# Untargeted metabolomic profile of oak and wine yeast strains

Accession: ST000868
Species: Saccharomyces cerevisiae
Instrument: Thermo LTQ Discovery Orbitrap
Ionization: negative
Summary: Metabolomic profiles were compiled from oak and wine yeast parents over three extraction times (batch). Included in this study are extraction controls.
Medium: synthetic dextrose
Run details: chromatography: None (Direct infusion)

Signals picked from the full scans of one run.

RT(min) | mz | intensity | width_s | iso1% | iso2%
0.13 | 196.923 | 2.1e5 | 7 | - | -
0.13 | 253.217 | 1.7e5 | 9 | - | -
0.13 | 228.205 | 1.6e5 | 7 | - | -
0.13 | 271.228 | 9.5e4 | 8 | - | -
0.13 | 199.170 | 8.4e4 | 7 | - | -
0.13 | 72.913 | 5.9e4 | 14 | - | -
0.13 | 301.217 | 2.5e4 | 3 | - | -
0.14 | 79.958 | 1.4e6 | 7 | - | -
0.14 | 281.248 | 2.7e5 | 8 | 16 | -
0.14 | 488.755 | 5.5e4 | 8 | - | -
0.14 | 332.847 | 4.7e4 | 5 | - | -
0.14 | 496.046 | 3.7e4 | 4 | - | -
0.14 | 314.877 | 3.7e4 | 4 | - | -
0.14 | 114.056 | 2.5e4 | 4 | - | -
0.14 | 234.878 | 1.6e5 | 10 | - | -
0.14 | 326.588 | 1.5e5 | 2 | - | -
0.14 | 504.729 | 1.4e5 | 6 | - | -
0.14 | 655.765 | 1.2e5 | 3 | - | -
0.14 | 655.777 | 1.2e5 | 2 | - | -
0.14 | 163.965 | 7.8e4 | 4 | - | -
0.14 | 163.980 | 7.5e4 | 11 | - | -
0.14 | 299.259 | 7.5e4 | 9 | - | -
0.14 | 326.606 | 5.6e4 | 7 | - | -
0.14 | 72.866 | 4.3e4 | 6 | - | -
0.14 | 72.871 | 4.0e4 | 4 | - | -
0.14 | 468.771 | 3.7e4 | 4 | - | -
0.14 | 88.041 | 3.7e4 | 9 | - | -
0.15 | 171.139 | 1.5e5 | 9 | - | -
0.15 | 164.011 | 8.5e4 | 8 | - | -
0.15 | 506.725 | 4.7e4 | 5 | - | -
0.15 | 233.883 | 4.0e4 | 9 | - | -
0.16 | 96.960 | 1.3e7 | 5 | - | -
0.16 | 194.928 | 3.2e6 | 7 | - | -
0.16 | 227.202 | 1.1e6 | 8 | - | -
0.16 | 98.956 | 6.2e5 | 8 | - | -
0.16 | 89.025 | 5.6e5 | 7 | - | -
0.16 | 71.014 | 3.0e5 | 16 | - | -
0.16 | 352.833 | 1.7e5 | 7 | - | -
0.16 | 466.773 | 1.3e5 | 6 | - | -
0.16 | 370.803 | 1.1e5 | 8 | - | -
0.16 | 98.965 | 1.1e5 | 6 | - | -
0.16 | 97.960 | 1.0e5 | 8 | - | -
0.16 | 164.088 | 8.4e4 | 3 | - | -
0.16 | 81.953 | 6.6e4 | 6 | - | -
0.16 | 164.005 | 6.5e4 | 2 | - | -
0.16 | 325.184 | 6.0e4 | 9 | - | -
0.16 | 215.033 | 5.3e4 | 9 | - | -
0.16 | 163.976 | 4.2e4 | 10 | - | -
0.17 | 232.883 | 3.1e6 | 9 | - | -
0.17 | 368.807 | 5.8e5 | 7 | - | -
0.17 | 656.146 | 3.1e5 | 4 | - | -
0.17 | 78.959 | 1.5e5 | 13 | - | -
0.17 | 87.009 | 1.0e5 | 14 | - | -
0.17 | 164.041 | 9.0e4 | 11 | - | -
0.17 | 72.901 | 5.6e4 | 12 | - | -
0.17 | 72.894 | 5.3e4 | 4 | - | -
0.17 | 130.088 | 5.2e4 | 11 | - | -
0.17 | 699.722 | 4.2e4 | 6 | - | -
0.17 | 450.797 | 4.2e4 | 5 | - | -
0.18 | 656.229 | 3.8e5 | 8 | 97 | -
0.18 | 59.014 | 2.2e5 | 10 | - | -
0.18 | 164.093 | 7.9e4 | 5 | - | -
0.18 | 164.057 | 7.7e4 | 5 | - | -
0.18 | 311.169 | 7.1e4 | 9 | - | -
0.18 | 72.942 | 6.5e4 | 3 | - | -
0.18 | 656.662 | 4.9e4 | 3 | - | -
0.18 | 178.963 | 4.8e4 | 11 | - | -
0.18 | 218.905 | 4.3e4 | 7 | - | -
0.18 | 114.028 | 3.7e4 | 10 | - | -
0.18 | 655.994 | 4.5e5 | 3 | - | -
0.18 | 655.950 | 4.1e5 | 6 | - | -
0.18 | 655.827 | 2.6e5 | 3 | - | -
0.18 | 224.948 | 1.8e5 | 11 | - | -
0.18 | 655.707 | 1.5e5 | 5 | - | -
0.18 | 234.883 | 1.4e5 | 7 | - | -
0.18 | 72.919 | 6.3e4 | 12 | - | -
0.18 | 164.001 | 6.1e4 | 6 | - | -
0.18 | 72.906 | 6.0e4 | 12 | - | -
0.18 | 72.883 | 5.2e4 | 7 | - | -
0.18 | 72.859 | 5.2e4 | 4 | - | -
0.18 | 254.865 | 4.7e4 | 11 | - | -
0.18 | 72.871 | 4.3e4 | 2 | - | -
0.18 | 72.880 | 4.0e4 | 13 | - | -
0.18 | 163.949 | 3.2e4 | 7 | - | -
0.19 | 194.937 | 7.2e5 | 7 | - | -
0.19 | 656.416 | 4.4e5 | 4 | - | -
0.19 | 450.902 | 2.0e5 | 7 | - | -
0.19 | 326.576 | 2.0e5 | 8 | - | -
0.19 | 119.035 | 1.9e5 | 12 | - | -
0.19 | 143.035 | 1.4e5 | 17 | - | -
0.19 | 656.801 | 7.4e4 | 3 | - | -
0.19 | 281.969 | 3.5e4 | 2 | - | -
0.19 | 72.965 | 3.0e4 | 4 | - | -
0.19 | 164.176 | 2.8e4 | 5 | - | -
0.20 | 495.042 | 2.6e5 | 11 | - | -
0.20 | 163.985 | 8.3e4 | 7 | - | -
0.20 | 131.035 | 6.8e4 | 14 | - | -
0.20 | 72.888 | 5.8e4 | 5 | - | -
0.20 | 280.985 | 4.7e4 | 11 | - | -
0.20 | 390.789 | 3.2e4 | 6 | - | -
